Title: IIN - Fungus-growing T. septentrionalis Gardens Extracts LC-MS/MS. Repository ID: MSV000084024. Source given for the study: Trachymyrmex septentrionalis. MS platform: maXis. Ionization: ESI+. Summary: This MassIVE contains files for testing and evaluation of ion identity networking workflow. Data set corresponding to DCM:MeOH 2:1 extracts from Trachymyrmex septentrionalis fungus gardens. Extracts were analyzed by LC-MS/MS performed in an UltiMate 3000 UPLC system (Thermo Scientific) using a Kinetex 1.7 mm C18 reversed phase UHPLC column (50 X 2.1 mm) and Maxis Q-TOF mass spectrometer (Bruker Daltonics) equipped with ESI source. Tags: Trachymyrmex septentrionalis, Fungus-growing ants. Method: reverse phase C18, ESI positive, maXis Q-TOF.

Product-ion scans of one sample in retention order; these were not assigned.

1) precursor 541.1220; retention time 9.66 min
541.1182 (100.00) 283.0406 (8.06) 301.0571 (7.22) 299.0662 (6.60) 300.0657 (6.16) 282.2760 (5.57) 151.0440 (3.74) 169.0517 (3.46) 302.0573 (3.46) 282.0447 (3.19) 283.2771 (3.02) 281.0509 (2.80) 348.9716 (2.80) 343.0230 (2.70) 250.0021 (2.67) 168.0629 (2.65) 346.9585 (2.60) 351.1541 (2.47) 133.9701 (2.30) 123.1166 (2.28) 227.0393 (2.25) 285.0446 (2.23)

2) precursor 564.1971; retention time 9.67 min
282.2759 (100.00) 310.3090 (88.57) 283.2838 (21.53) 561.3376 (19.36) 311.3094 (17.69) 300.3262 (17.31) 299.3098 (17.18) 309.3257 (15.64) 283.0518 (14.75) 185.0688 (12.30) 327.3275 (11.54) 306.2828 (11.28) 312.2916 (11.02) 278.1246 (10.38) 217.0446 (10.00) 246.8925 (10.00) 469.7111 (9.23) 562.3287 (9.10) 544.4343 (8.59) 562.6154 (8.59) 215.9744 (8.07) 516.3320 (8.07)

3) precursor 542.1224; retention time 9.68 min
542.1234 (100.00) 282.2890 (30.57) 129.0958 (27.39) 302.0700 (24.44) 325.1067 (22.26) 495.4225 (21.77) 300.0603 (21.03) 166.1834 (20.79) 199.0606 (20.79) 307.1330 (20.05) 205.1468 (18.82) 539.2559 (18.82) 299.0493 (16.87) 168.0567 (16.62) 301.0620 (16.62) 540.1974 (16.62) 328.8002 (16.38) 147.0637 (15.89) 539.4103 (14.92) 459.7942 (14.43) 343.0018 (14.18) 346.9944 (13.94)

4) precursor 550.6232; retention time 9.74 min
550.6232 (100.00) 175.1137 (17.36) 183.0085 (16.03) 278.0277 (14.05) 548.3407 (11.41) 391.3252 (10.74) 548.6243 (9.42) 329.8821 (9.26) 281.2980 (9.09) 546.4785 (8.59) 298.3382 (8.10) 532.5208 (6.77) 388.3947 (6.12) 310.3035 (5.95) 449.4354 (5.62) 254.2461 (5.29) 380.9344 (5.29) 373.0677 (4.30)

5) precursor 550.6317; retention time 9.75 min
550.6321 (100.00) 476.0224 (14.28) 133.9743 (11.50) 357.1456 (11.14) 299.2881 (10.66) 108.0854 (9.56) 240.9898 (9.44) 411.9859 (8.72) 239.9659 (7.51) 311.3043 (7.51) 166.0989 (7.26) 249.1276 (7.14) 405.0958 (6.54) 357.0699 (6.41) 463.0404 (6.17) 325.1062 (5.81) 298.2964 (5.69) 432.0281 (5.45) 261.8812 (3.39)

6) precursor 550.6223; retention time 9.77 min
550.6288 (100.00) 470.1517 (20.15) 142.9613 (18.10) 115.9647 (16.60) 219.2110 (16.24) 137.1271 (16.04) 548.5306 (15.86) 131.0353 (15.49) 346.2071 (15.11) 547.4304 (14.73) 176.9593 (14.18) 155.1404 (13.99) 128.9710 (13.62) 282.2817 (13.43) 298.3434 (12.50) 323.1465 (12.50) 480.8247 (12.50) 297.2939 (11.57) 547.3423 (10.82) 383.1690 (10.63) 425.2891 (10.63) 253.1368 (10.45)

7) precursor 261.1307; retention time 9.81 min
261.1288 (100.00) 220.8857 (16.00) 171.0836 (14.37) 201.8848 (13.78) 183.0845 (11.11) 192.8603 (10.52) 167.0746 (9.78) 178.1183 (8.74) 238.8789 (8.15)

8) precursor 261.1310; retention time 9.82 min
261.1310 (100.00) 126.9707 (19.20) 244.1107 (17.71) 170.0972 (17.11) 125.9725 (14.73) 191.0715 (12.35) 234.8939 (11.31) 223.1404 (10.57) 161.0823 (10.42) 228.1525 (10.42) 192.1178 (10.12) 149.0338 (9.82) 202.8666 (9.82) 173.9044 (7.74) 230.8762 (7.74) 233.1452 (6.25) 192.8766 (4.91) 187.1434 (4.17)

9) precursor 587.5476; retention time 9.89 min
587.5421 (100.00) 558.0117 (30.42) 117.9504 (11.16) 281.2673 (10.48) 412.8670 (10.48) 456.0001 (8.65) 448.3091 (8.20) 257.0585 (7.97) 476.9421 (7.86) 167.9999 (7.63) 253.0756 (7.29) 173.0754 (7.06) 467.1869 (7.06) 310.9368 (6.95) 322.9922 (6.84) 290.9628 (5.92) 351.9510 (5.92) 184.9788 (5.81) 416.9418 (5.81) 213.0125 (5.69) 585.4812 (5.12) 497.0147 (4.44)

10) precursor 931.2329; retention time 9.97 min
929.2341 (100.00) 931.2338 (91.36) 357.0574 (22.07) 356.0684 (15.30) 355.0570 (14.75) 167.0520 (12.11) 361.0216 (11.28) 431.0872 (11.28) 299.0831 (10.86) 373.1015 (9.00) 429.1009 (8.93) 448.1212 (8.10) 359.0622 (7.96) 433.0759 (7.82) 362.0288 (6.92) 374.0908 (6.92) 169.0557 (6.85) 282.0537 (6.78) 269.9904 (6.71) 719.3262 (6.71) 359.0153 (6.43) 424.4185 (6.43)

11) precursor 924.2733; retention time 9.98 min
355.0701 (100.00) 356.0696 (40.33) 429.0876 (31.84) 357.0712 (29.69) 359.0259 (27.83) 371.1010 (26.37) 299.0604 (24.63) 223.0630 (21.67) 341.0202 (20.58) 281.0495 (13.09) 285.0106 (11.91) 300.0658 (10.31) 445.1136 (10.27) 415.0375 (9.72) 372.1063 (9.34) 297.0804 (9.06) 360.0262 (9.00) 430.0912 (8.84) 342.0240 (8.83) 224.0624 (7.08) 225.0606 (6.28) 225.0417 (5.75)

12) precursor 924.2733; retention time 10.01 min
355.0735 (100.00) 429.0901 (48.24) 371.0994 (29.71) 359.0291 (25.51) 356.0766 (23.18) 357.0647 (22.74) 373.1012 (20.76) 281.0521 (19.42) 223.0646 (18.88) 225.0441 (15.04) 570.3847 (13.07) 224.0710 (12.62) 285.0077 (12.18) 239.1008 (10.92) 299.0576 (10.38) 445.1087 (9.40) 922.0333 (8.77) 342.3134 (8.42) 360.0443 (8.33) 358.0644 (8.06) 757.0299 (7.97) 95.0845 (7.79)

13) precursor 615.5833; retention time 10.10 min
615.5870 (100.00) 613.4674 (17.39) 611.5392 (16.45) 176.9944 (16.26) 368.1356 (16.26) 299.1658 (15.70) 560.5022 (15.70) 217.1089 (15.51) 167.1172 (14.96) 333.1355 (14.96) 312.1622 (14.77) 322.8805 (14.77) 267.0509 (14.40) 253.9544 (13.65) 444.2921 (13.65) 251.0394 (12.71) 349.2730 (12.34) 613.3168 (11.78) 510.3100 (11.21) 539.4777 (11.21) 606.8482 (11.21) 304.2141 (11.03)

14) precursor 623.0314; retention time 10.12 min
623.0347 (100.00) 540.0092 (82.82) 558.0190 (44.47) 477.9910 (32.99) 455.9891 (20.57) 393.9767 (19.93) 413.9794 (19.10) 415.9697 (17.59) 475.9935 (15.76) 541.0075 (14.04) 351.9602 (13.71) 331.9546 (12.65) 559.0178 (8.98) 476.9936 (7.95) 291.9367 (7.57) 353.9566 (7.15) 349.9576 (7.13) 290.0046 (6.35) 290.9229 (6.09) 247.9284 (5.53) 229.9183 (5.35) 310.9903 (5.05)

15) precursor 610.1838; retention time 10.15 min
355.0695 (100.00) 300.0604 (42.55) 221.0827 (35.52) 356.0673 (32.81) 299.0632 (32.37) 281.0498 (32.08) 239.0894 (31.67) 240.0920 (26.07) 150.0426 (23.35) 115.9651 (23.21) 418.9913 (22.92) 357.0631 (22.35) 417.0362 (21.63) 355.0392 (20.06) 168.0562 (19.78) 167.0564 (18.76) 285.0175 (18.76) 242.0977 (16.04) 420.9756 (15.76) 419.9907 (15.19) 286.9865 (14.61) 303.0646 (14.61)

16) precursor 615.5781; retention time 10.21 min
615.5704 (100.00) 357.0688 (40.23) 286.9985 (23.75) 300.0697 (21.18) 149.0475 (19.07) 203.0638 (17.09) 283.0810 (15.73) 403.9854 (15.73) 559.5395 (15.73) 358.0644 (15.12) 420.0171 (14.83) 269.9891 (14.22) 131.0346 (13.77) 359.0526 (13.32) 285.0152 (13.01) 237.0790 (12.85) 239.0924 (12.85) 145.0423 (12.71) 224.9076 (12.41) 424.0153 (12.41) 421.0027 (12.10) 224.0771 (11.65)

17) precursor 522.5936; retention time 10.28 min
522.5869 (100.00) 455.9584 (22.07) 171.0085 (21.50) 116.0816 (18.81) 350.9188 (16.70) 215.0912 (15.36) 334.7190 (15.36) 196.9538 (13.82) 213.8864 (13.82) 115.9656 (13.24) 117.9598 (13.24) 228.0949 (13.24) 244.9786 (12.85) 429.1935 (12.85) 274.9795 (12.48) 385.9698 (11.13) 455.1037 (10.75) 425.0880 (9.21) 251.9100 (8.83) 352.9424 (7.68) 459.9689 (7.48) 328.9149 (7.10)

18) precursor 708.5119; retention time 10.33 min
607.3876 (100.00) 663.4491 (74.56) 551.3299 (58.40) 495.2696 (48.58) 552.3361 (41.43) 608.3972 (33.28) 496.2710 (32.93) 664.4531 (25.12) 706.8185 (18.64) 154.0915 (16.97) 282.1390 (15.64) 593.5684 (13.48) 172.9841 (12.82) 403.8689 (12.65) 627.0021 (12.48) 463.2935 (11.82) 705.3688 (11.82) 137.1024 (11.48) 645.2464 (10.48) 706.4941 (10.31) 643.5421 (9.99) 439.3847 (9.81)

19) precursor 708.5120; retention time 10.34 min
551.3232 (100.00) 607.3920 (70.85) 495.2657 (56.20) 663.4539 (42.24) 608.3925 (40.94) 496.2717 (29.93) 664.4512 (21.42) 552.3309 (16.87) 609.3989 (15.12) 439.2136 (8.33) 553.3278 (7.42) 383.1358 (7.37) 608.9364 (5.51) 387.6621 (4.84) 665.4561 (4.78) 607.3320 (4.44) 552.2554 (4.33) 498.9581 (4.10)

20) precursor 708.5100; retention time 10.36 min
495.2642 (100.00) 607.3922 (84.28) 663.4501 (82.57) 551.3247 (67.58) 608.3932 (41.50) 664.4490 (41.46) 496.2719 (33.15) 552.3335 (25.83) 439.2003 (20.89) 440.2116 (11.93) 665.4568 (10.88) 609.3870 (9.84) 497.2710 (8.19) 280.2122 (5.55) 389.0337 (5.06) 593.9326 (4.84) 664.6446 (4.84) 259.9653 (4.78) 607.5745 (4.67) 609.5657 (4.67)

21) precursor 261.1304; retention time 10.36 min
261.1324 (100.00) 230.8642 (15.32) 158.0037 (10.14) 130.9652 (8.16) 184.1026 (8.16) 98.9640 (7.71) 117.9552 (6.17) 175.9966 (5.95) 229.8864 (5.62) 156.9774 (5.40)

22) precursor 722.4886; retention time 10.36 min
685.4306 (100.00) 551.3237 (36.08) 495.2632 (18.16) 663.4481 (15.27) 607.3813 (13.99) 496.2645 (9.48) 686.4322 (9.05) 664.4413 (5.01) 608.3953 (4.96) 703.4319 (4.23)

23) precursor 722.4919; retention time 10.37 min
685.4350 (100.00) 551.3295 (26.64) 663.4531 (12.73) 495.2630 (11.88) 607.3851 (9.67) 608.4006 (7.86) 439.1935 (5.91) 686.4481 (4.98) 587.5931 (4.59) 229.1410 (4.20) 552.3509 (4.16)

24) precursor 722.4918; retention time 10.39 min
685.4384 (100.00) 551.3302 (37.77) 607.3885 (28.20) 495.2573 (26.20) 664.4607 (17.59) 495.3122 (11.98) 686.4465 (10.95) 190.9048 (10.52) 496.2755 (9.91) 681.5950 (9.66) 439.2038 (9.31) 552.3268 (9.22) 105.0346 (9.14) 608.3918 (8.62) 682.9761 (8.53) 359.1442 (8.45) 371.1532 (7.93) 241.9919 (7.24) 685.5222 (7.15) 553.3967 (6.64) 177.0452 (6.55) 259.0850 (6.21)

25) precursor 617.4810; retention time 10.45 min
559.5159 (100.00) 615.5776 (44.85) 560.5294 (24.85) 561.5146 (8.61) 290.9645 (7.31) 115.9659 (7.23) 267.9367 (7.15) 285.1591 (7.15) 393.9931 (6.99) 574.3890 (6.66) 157.1495 (6.58) 267.9776 (6.26) 540.0118 (6.09) 177.0232 (6.01) 237.0269 (5.93) 332.1533 (5.77) 299.1606 (5.69) 477.9895 (5.61) 484.6994 (5.61) 539.9487 (5.28) 324.3318 (5.20) 205.0896 (4.96)

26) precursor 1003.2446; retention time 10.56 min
449.1003 (100.00) 223.0588 (94.06) 181.0525 (89.81) 808.7944 (84.76) 339.1265 (83.87) 371.0983 (82.19) 732.9911 (82.19) 343.0452 (80.50) 456.8805 (77.09) 271.8860 (76.25) 339.1568 (74.57) 373.0991 (72.88) 463.9236 (71.20) 357.0538 (69.47) 320.8766 (68.63) 989.0922 (66.95) 394.8250 (65.27) 598.4225 (63.53) 765.0056 (62.69) 355.0692 (61.85) 548.0381 (61.01) 769.2850 (61.01)

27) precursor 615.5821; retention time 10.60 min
304.9811 (100.00) 357.7730 (88.78) 375.0957 (88.78) 531.2860 (81.01) 415.1895 (79.28) 153.0506 (74.97) 299.1228 (74.97) 260.9897 (67.23) 222.9682 (65.50) 417.1851 (62.92) 186.9990 (62.05) 167.0516 (60.36) 176.0402 (58.63) 552.8735 (58.63) 574.0078 (57.77) 311.1572 (50.86) 461.0282 (50.00) 529.1324 (49.14) 310.0956 (48.27) 559.5212 (47.41) 357.0723 (45.68) 282.2711 (44.82)

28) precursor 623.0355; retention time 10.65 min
540.0007 (100.00) 393.9601 (41.88) 349.9523 (30.91) 332.9527 (28.94) 287.9464 (25.86) 476.0033 (25.42) 457.9867 (23.89) 558.0201 (23.89) 250.9149 (22.36) 478.0127 (22.14) 541.0031 (21.92) 376.9464 (21.49) 315.1848 (20.61) 288.9158 (20.17) 459.0160 (20.17) 579.4352 (18.42) 538.0070 (18.20) 394.0041 (17.97) 487.1150 (17.54) 317.2055 (16.88) 331.9565 (16.67) 398.9836 (16.67)

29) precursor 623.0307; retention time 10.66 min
540.0062 (100.00) 623.0240 (69.09) 477.9872 (28.81) 331.9516 (27.93) 393.9674 (22.05) 541.0157 (18.94) 475.9968 (14.22) 558.0034 (13.78) 413.9663 (12.36) 415.9810 (11.91) 457.9850 (10.67) 289.9407 (10.58) 351.9593 (10.58) 291.9380 (10.14) 331.0613 (9.78) 290.9305 (9.43) 185.9778 (8.89) 193.0892 (8.89) 190.9713 (8.80) 359.1980 (8.80) 207.0243 (8.62) 458.3123 (8.54)

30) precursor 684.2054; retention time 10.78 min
359.0265 (100.00) 341.0222 (61.47) 355.0688 (53.37) 299.0613 (53.03) 167.0542 (40.97) 241.0921 (40.97) 430.0779 (40.80) 301.0596 (36.28) 221.0851 (30.44) 342.0175 (29.52) 343.0112 (28.56) 429.0819 (26.32) 400.9805 (25.00) 239.0967 (24.06) 225.0421 (22.18) 281.0540 (22.18) 266.0687 (21.80) 285.0085 (20.48) 431.0875 (19.36) 341.2147 (19.18) 591.2620 (18.80) 147.0635 (17.48)

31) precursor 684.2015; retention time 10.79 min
341.0191 (100.00) 359.0273 (74.51) 239.0977 (46.44) 225.0417 (45.75) 299.0552 (41.50) 355.0716 (41.50) 361.0257 (34.01) 430.0893 (31.47) 360.0238 (31.13) 286.0058 (30.62) 356.0608 (30.10) 429.0931 (27.39) 221.0817 (26.54) 342.0149 (23.47) 343.0092 (23.47) 355.0393 (22.96) 660.4442 (21.59) 281.0513 (21.09) 149.0586 (20.58) 147.0629 (20.07) 168.0552 (19.56) 150.0482 (18.71)

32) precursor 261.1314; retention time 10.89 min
261.1332 (100.00) 187.0983 (15.98) 178.9158 (11.13) 259.2151 (10.56)

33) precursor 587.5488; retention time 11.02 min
587.5410 (100.00) 115.9631 (23.79) 199.0176 (16.26) 207.0094 (15.21) 176.0595 (14.45) 242.9222 (13.10) 224.9109 (11.60) 295.1443 (11.60) 284.2982 (11.44) 218.9997 (10.99) 585.5343 (10.09) 523.2853 (8.89) 382.9783 (8.73) 347.0146 (7.83) 422.1043 (7.68) 319.0516 (7.38) 421.0727 (7.38) 264.9641 (7.23) 565.0043 (5.27) 558.0046 (4.37)

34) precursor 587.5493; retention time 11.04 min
587.5549 (100.00) 166.1530 (14.49) 585.5217 (14.21) 455.0520 (13.18) 177.0133 (10.72) 330.0063 (10.14) 364.1899 (10.00) 336.9840 (9.86) 189.0449 (9.71) 250.8670 (9.71) 175.0229 (9.42) 216.9266 (9.28) 274.9880 (8.98) 300.1284 (8.84) 523.9224 (8.84) 317.0896 (8.70) 213.0156 (7.54) 281.0675 (7.24) 299.1528 (7.24) 354.9818 (7.24) 486.3005 (6.96) 401.0036 (6.67)

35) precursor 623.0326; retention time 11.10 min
539.9957 (100.00) 477.9922 (34.17) 455.9863 (31.13) 558.0341 (15.89) 186.9626 (14.74) 475.9883 (12.71) 185.9475 (11.57) 222.9918 (10.80) 319.1457 (10.55) 270.0087 (10.29) 404.9615 (10.04) 493.9913 (10.04) 555.2499 (10.04) 219.0654 (9.92) 620.3694 (9.92) 322.1669 (9.53) 254.8793 (9.15) 289.9450 (9.15) 485.3214 (9.02) 274.9224 (8.77) 477.0162 (8.77) 371.9755 (8.64)

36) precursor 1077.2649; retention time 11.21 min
1077.2656 (100.00) 161.0148 (56.05) 186.1281 (50.20) 618.9760 (48.95) 279.2430 (43.92) 765.3613 (41.02) 283.0478 (38.92) 650.9485 (38.50) 451.0092 (38.09) 339.0100 (37.65) 422.9181 (37.23) 232.9944 (35.99) 429.0989 (35.99) 225.0443 (32.23) 311.0105 (32.23) 587.5818 (30.96) 281.0547 (28.88) 335.9105 (28.44) 355.0664 (28.44) 357.0718 (28.44) 431.9133 (27.20) 285.0031 (26.37)

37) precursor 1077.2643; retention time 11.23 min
1077.2595 (100.00) 355.0710 (31.49) 372.1058 (22.52) 648.8787 (14.48) 669.9509 (13.13) 781.0172 (12.07) 783.0006 (11.66) 184.8957 (11.53) 872.9299 (11.40) 429.0958 (11.26) 330.0491 (10.86) 373.9151 (10.72) 661.0208 (10.72) 362.9332 (10.59) 193.0417 (10.32) 167.0534 (10.19) 309.9851 (9.92) 357.1003 (9.52) 415.0446 (9.38) 349.9909 (8.98) 1047.6877 (8.98) 299.0664 (8.85)

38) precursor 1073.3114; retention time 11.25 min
360.0286 (100.00) 355.0647 (96.68) 356.0630 (88.38) 429.0809 (87.30) 118.9629 (66.85) 709.2433 (64.65) 223.0636 (54.69) 445.1165 (54.15) 203.0172 (53.03) 498.9029 (49.73) 429.1705 (46.97) 864.8591 (46.97) 132.9899 (44.75) 320.8785 (44.75) 450.0333 (44.19) 504.0880 (42.53) 297.0846 (41.99) 300.0641 (41.99) 446.1146 (40.89) 346.2563 (39.77) 207.0296 (39.23) 372.1064 (39.23)

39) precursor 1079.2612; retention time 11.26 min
1079.2532 (100.00) 1077.2657 (82.76) 226.9546 (16.30) 313.0013 (12.88) 298.0785 (12.33) 1013.0042 (11.92) 321.1265 (11.65) 529.0296 (11.37) 620.9480 (11.23) 1009.7114 (10.69) 856.2003 (10.55) 394.0644 (10.41) 1076.7167 (9.73) 607.5605 (9.45) 1034.0563 (9.45) 297.0634 (9.31) 372.8387 (9.31) 609.0269 (9.31) 679.6697 (9.31) 866.9667 (9.31) 265.9651 (9.18) 347.1002 (9.18)

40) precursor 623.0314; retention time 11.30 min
540.0162 (100.00) 623.0378 (95.14) 455.9982 (89.89) 558.0014 (81.03) 476.9898 (56.86) 242.9400 (42.74) 487.8511 (42.74) 475.9829 (41.94) 288.9234 (40.71) 290.9227 (40.31) 575.9861 (37.49) 620.4019 (37.09) 217.1024 (36.29) 168.0150 (35.89) 573.3522 (34.29) 146.9997 (33.86) 371.9482 (33.46) 289.9447 (33.06) 265.9429 (32.66) 477.9656 (32.66) 331.9553 (32.26) 486.2028 (32.26)

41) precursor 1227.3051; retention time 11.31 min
1227.2968 (100.00) 1225.2958 (91.80) 355.0714 (22.90) 878.9952 (18.97) 300.0666 (17.60) 307.1827 (16.24) 387.2455 (15.55) 373.0994 (15.04) 284.9082 (14.53) 359.9571 (14.36) 526.9198 (13.33) 418.0236 (12.99) 1026.2268 (12.99) 946.8585 (12.82) 371.1275 (12.65) 1163.4235 (12.30) 129.9873 (12.13) 293.1676 (12.13) 356.0638 (11.79) 443.1531 (11.62) 963.0082 (11.62) 359.0300 (11.28)

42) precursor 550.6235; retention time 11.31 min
550.6254 (100.00) 132.9888 (11.65) 281.0046 (11.40) 118.9661 (11.27) 259.1050 (10.88) 301.1379 (9.34) 369.0060 (8.96) 498.9414 (8.58) 305.2537 (8.45) 413.0030 (8.33) 298.3290 (8.07) 316.9918 (8.07) 548.2382 (7.81) 343.2221 (7.17) 158.9584 (6.79) 134.9996 (6.53) 319.0609 (5.63) 140.9572 (5.12) 345.2346 (4.86) 417.9495 (4.74) 466.0172 (4.23)

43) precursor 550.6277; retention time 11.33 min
550.6346 (100.00) 133.0101 (12.49) 237.9245 (7.71) 268.9995 (7.61) 333.0235 (7.51) 257.0712 (7.22) 286.0268 (7.12) 160.9758 (7.03) 190.9041 (7.03) 311.0995 (6.44) 415.2617 (5.07) 385.1536 (4.97) 541.9299 (4.68) 425.2227 (4.49) 213.0599 (4.00) 420.2792 (3.61) 548.0530 (3.02)

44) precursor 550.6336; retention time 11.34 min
158.9418 (100.00) 298.3486 (98.89) 279.0073 (90.82) 547.3412 (90.82) 346.9999 (89.66) 321.9239 (87.39) 347.1883 (86.23) 262.1636 (82.80) 320.1908 (81.64) 195.0551 (80.47) 299.3573 (79.31) 329.1396 (78.21) 182.9622 (71.29) 416.9988 (71.29) 433.1894 (70.13) 190.9579 (68.97) 224.9402 (64.38) 379.1987 (64.38) 366.1693 (58.63) 483.9571 (52.88)

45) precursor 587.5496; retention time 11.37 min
587.5411 (100.00) 158.9500 (7.54) 523.2958 (7.12) 449.0667 (7.04) 106.9694 (6.87) 558.0139 (6.87) 203.0713 (6.70) 217.0768 (6.45) 275.0818 (6.37) 235.0996 (6.28) 315.0060 (6.11) 173.0769 (5.86) 175.0412 (5.86) 544.4327 (5.86) 351.0787 (5.69) 383.0048 (5.61) 321.0686 (5.36) 317.9728 (5.28) 269.9442 (5.19) 451.9736 (4.94) 546.9805 (4.94) 521.0764 (4.77)

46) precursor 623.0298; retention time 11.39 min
623.0269 (100.00) 540.0132 (98.02) 351.9679 (30.94) 105.9895 (28.45) 478.0024 (27.08) 169.9753 (26.79) 435.0023 (26.52) 577.7818 (25.69) 539.9146 (25.42) 331.9181 (23.74) 421.0169 (23.48) 541.0344 (22.09) 355.1330 (21.27) 224.9718 (20.72) 457.9581 (19.88) 559.0476 (19.61) 393.9677 (19.34) 149.0190 (17.13) 553.0374 (17.13) 242.9195 (16.57) 320.1012 (16.57) 285.9388 (16.30)

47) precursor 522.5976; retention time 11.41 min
522.6027 (100.00) 296.0673 (22.16) 242.9342 (21.75) 295.9989 (19.36) 318.9912 (19.36) 386.9782 (18.96) 287.1636 (18.76) 162.0187 (18.57) 303.0312 (18.36) 319.0554 (16.56) 241.8937 (16.37) 239.0779 (15.77) 273.9804 (15.17) 408.9936 (13.17) 319.1046 (12.77) 520.3565 (11.58) 250.9344 (10.98) 399.1788 (10.78) 439.1797 (10.38) 355.1387 (10.18) 133.9810 (9.98) 457.3568 (8.98)

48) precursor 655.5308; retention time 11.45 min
587.5480 (100.00) 588.5540 (41.31) 149.9501 (18.80) 173.0744 (18.09) 452.8222 (18.09) 589.5288 (16.49) 199.0236 (15.60) 204.9806 (15.60) 139.0748 (15.08) 450.9933 (14.54) 487.4379 (14.54) 144.9961 (14.37) 504.9724 (14.00) 177.0450 (13.12) 349.1352 (13.12) 591.4661 (13.12) 196.9814 (12.94) 329.1989 (12.77) 302.1939 (12.41) 480.0218 (11.52) 335.0576 (10.82) 352.8962 (10.64)

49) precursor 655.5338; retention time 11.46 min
587.5471 (100.00) 588.5452 (38.21) 487.3133 (10.59) 485.2629 (10.48) 463.9730 (10.26) 327.2182 (10.05) 119.9447 (9.50) 265.9995 (9.17) 259.0517 (8.95) 226.9545 (8.73) 587.3381 (8.73) 441.0333 (8.40) 587.4837 (8.08) 255.0529 (7.86) 523.2048 (7.75) 229.0456 (7.64) 198.9934 (7.10) 305.0041 (6.99) 653.2946 (6.99) 653.2188 (6.33) 493.3840 (6.22) 402.7103 (5.79)

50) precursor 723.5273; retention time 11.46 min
587.5517 (100.00) 588.5458 (35.52) 589.5405 (13.89) 459.0519 (12.16) 685.4462 (11.84) 443.9679 (10.87) 720.5126 (10.44) 682.9612 (9.36) 179.9839 (9.15) 608.4238 (9.15) 475.0916 (8.50) 516.3242 (8.40) 276.9214 (7.75) 631.0247 (7.64) 663.4465 (7.64) 214.9578 (7.54) 115.9641 (7.32) 311.2814 (7.32) 593.5110 (7.32) 318.9925 (7.10) 487.3076 (7.10) 270.9998 (6.99)

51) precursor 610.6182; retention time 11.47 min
310.3061 (100.00) 327.3407 (68.95) 283.3004 (50.00) 282.2819 (35.74) 281.2887 (31.71) 299.3067 (29.15) 300.3178 (25.54) 142.9481 (25.10) 566.5717 (21.70) 312.3183 (20.64) 475.0443 (20.64) 304.9760 (20.00) 355.0563 (19.36) 281.0534 (19.15) 282.9463 (17.66) 309.3396 (16.60) 496.9903 (16.60) 565.5695 (14.89) 334.9783 (13.83) 426.9991 (13.83) 200.0227 (13.40) 169.0290 (12.98)

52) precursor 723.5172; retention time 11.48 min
587.5492 (100.00) 588.5505 (28.15) 175.0364 (12.84) 332.1136 (9.34) 616.9615 (8.78) 246.9936 (8.33) 554.2366 (8.33) 423.7754 (8.00) 292.0406 (7.77) 354.9898 (7.77) 340.9587 (7.54) 131.0079 (7.09) 721.5032 (7.09) 559.5291 (6.87) 686.4354 (6.76) 343.1845 (6.08) 381.0254 (5.97) 588.5008 (5.97) 534.0159 (5.63) 589.5572 (5.07) 310.8824 (4.84) 615.0045 (4.39)

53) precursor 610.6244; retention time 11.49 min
565.5685 (100.00) 310.3085 (77.20) 309.3198 (55.08) 281.2925 (54.74) 299.3069 (42.02) 327.3397 (39.79) 282.2758 (33.79) 283.2821 (21.09) 296.8660 (20.75) 566.5625 (18.18) 300.3159 (17.15) 299.0684 (16.81) 566.6004 (16.13) 226.9487 (15.44) 540.9744 (15.44) 358.9174 (14.92) 542.4675 (14.92) 371.1916 (14.75) 407.0622 (14.58) 223.0166 (14.23) 360.0678 (14.06) 562.9930 (13.89)

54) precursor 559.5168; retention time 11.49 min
559.5137 (100.00) 172.9833 (23.10) 162.9894 (17.55) 109.1022 (16.98) 120.9925 (16.41) 121.0635 (16.22) 201.0864 (16.22) 295.0323 (15.84) 377.2239 (13.55) 287.1602 (13.17) 144.9974 (12.02) 216.9223 (11.83) 302.2027 (11.26) 415.7686 (11.26) 359.1563 (10.88) 175.9590 (10.11) 423.1372 (10.11) 421.0079 (9.92) 341.0137 (8.97) 517.3932 (8.78) 435.2891 (6.87) 204.8391 (6.11)

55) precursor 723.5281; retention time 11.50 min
587.5524 (100.00) 588.5513 (39.06) 226.9537 (14.03) 158.9662 (13.93) 205.0396 (10.42) 721.4541 (10.14) 161.9805 (8.34) 175.0376 (7.68) 368.9939 (7.68) 685.2764 (7.58) 386.9840 (7.30) 505.1984 (7.01) 283.9763 (6.92) 588.0350 (6.92) 352.8978 (6.26) 386.2604 (6.26) 703.9502 (6.16) 343.2151 (5.97) 655.9838 (5.97) 590.2877 (5.88) 686.0695 (5.88) 720.7200 (5.69)

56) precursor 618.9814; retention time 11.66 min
616.5908 (100.00) 615.5717 (85.12) 425.1918 (51.82) 540.0034 (46.69) 190.9763 (46.16) 164.9231 (42.07) 383.0116 (36.92) 484.9623 (36.92) 617.3044 (36.92) 300.1621 (35.39) 140.9748 (34.88) 280.9992 (34.36) 372.0775 (33.35) 276.9509 (31.80) 393.9848 (30.27) 582.0081 (30.27) 345.2380 (29.75) 425.0191 (29.24) 463.9997 (29.24) 405.1761 (28.72) 485.2754 (28.72) 483.1264 (28.20)

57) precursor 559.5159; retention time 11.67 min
559.5185 (100.00) 158.9636 (18.62) 249.0888 (15.73) 333.0100 (15.23) 423.2895 (14.89) 162.0572 (14.55) 172.0384 (14.21) 268.1080 (14.21) 457.2780 (14.04) 540.8594 (13.71) 177.0501 (12.85) 189.1627 (12.85) 344.2294 (12.52) 260.1210 (12.35) 557.3958 (12.35) 223.1337 (11.68) 475.9436 (11.33) 200.0457 (11.00) 204.0654 (10.49) 321.9559 (10.32) 516.3359 (9.14) 467.0595 (8.63)

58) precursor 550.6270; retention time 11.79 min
550.6260 (100.00) 299.1161 (13.73) 299.3465 (9.78) 217.0969 (9.19) 526.9578 (8.24) 377.0128 (7.81) 325.2528 (7.56) 217.0338 (7.38) 247.0383 (7.12) 201.0213 (6.95) 336.0964 (6.95) 232.9829 (6.78) 372.9510 (6.44) 482.2458 (6.09) 233.1053 (5.84) 414.9738 (5.75) 480.9941 (5.75) 190.0119 (5.66) 213.0113 (5.66) 547.4149 (4.98) 298.3092 (4.89) 243.2095 (4.81)

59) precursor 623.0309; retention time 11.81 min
623.0225 (100.00) 217.0871 (80.03) 393.9820 (57.94) 540.0187 (57.47) 373.9817 (51.32) 227.0886 (47.18) 619.3626 (47.18) 620.3619 (44.62) 606.2590 (44.10) 269.9331 (43.61) 478.9687 (43.61) 361.0757 (40.53) 424.1319 (40.01) 156.9915 (39.50) 248.9818 (38.46) 359.2593 (36.94) 393.9556 (36.94) 539.9861 (36.42) 477.9887 (35.90) 290.9343 (35.39) 301.1919 (35.39) 455.9763 (34.87)

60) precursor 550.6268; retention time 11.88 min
252.9571 (100.00) 293.2936 (98.85) 137.9654 (95.31) 481.3224 (93.02) 229.0001 (87.18) 140.9719 (83.69) 415.2410 (77.90) 443.9751 (73.25) 367.0034 (72.10) 339.8689 (70.91) 547.2927 (69.76) 172.0098 (68.61) 158.9684 (66.27) 277.1319 (62.78) 547.4874 (62.78) 303.9017 (61.63) 506.9877 (51.15) 428.1989 (48.85) 511.0154 (44.19) 378.9092 (43.02) 298.3330 (38.37) 481.1733 (37.20)

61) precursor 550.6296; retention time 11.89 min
550.6307 (100.00) 158.0285 (13.35) 330.1422 (12.78) 150.1075 (11.31) 426.9928 (8.71) 129.9889 (8.37) 483.3052 (8.14) 530.4684 (8.14) 463.0306 (8.03) 509.0571 (8.03) 107.9687 (7.92) 378.9925 (7.92) 491.9690 (7.92) 316.9855 (7.58) 293.1549 (7.35) 547.4170 (7.13) 226.9105 (7.01) 352.0659 (6.68) 364.9763 (6.68) 394.1633 (6.68) 168.8930 (6.22) 296.3351 (6.22)

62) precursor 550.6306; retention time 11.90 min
550.6266 (100.00) 158.9596 (16.54) 226.9494 (15.33) 246.9859 (10.69) 298.3500 (10.50) 132.9853 (9.57) 547.2457 (9.20) 117.9577 (7.34) 381.1526 (7.06) 424.0465 (6.41) 107.9638 (6.32) 213.0046 (6.32) 391.2077 (6.32) 206.0209 (6.23) 317.2034 (6.23) 346.2307 (6.23) 547.3498 (6.04) 204.0524 (5.95) 413.2195 (5.67) 483.0294 (5.67) 155.9926 (5.39) 278.9696 (5.39)

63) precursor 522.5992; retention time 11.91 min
522.5963 (100.00) 318.9975 (28.49) 385.2819 (23.00) 205.0031 (20.46) 520.3115 (20.46) 217.1064 (17.50) 201.0625 (17.30) 320.2076 (15.61) 317.2079 (15.19) 233.0773 (14.77) 369.9959 (14.77) 480.9869 (14.34) 229.0764 (14.14) 507.3994 (13.71) 399.1570 (12.87) 454.9582 (12.66) 253.0780 (12.24) 231.9698 (11.82) 189.0563 (10.97) 213.0011 (9.70) 366.9628 (8.65) 453.2574 (8.01)
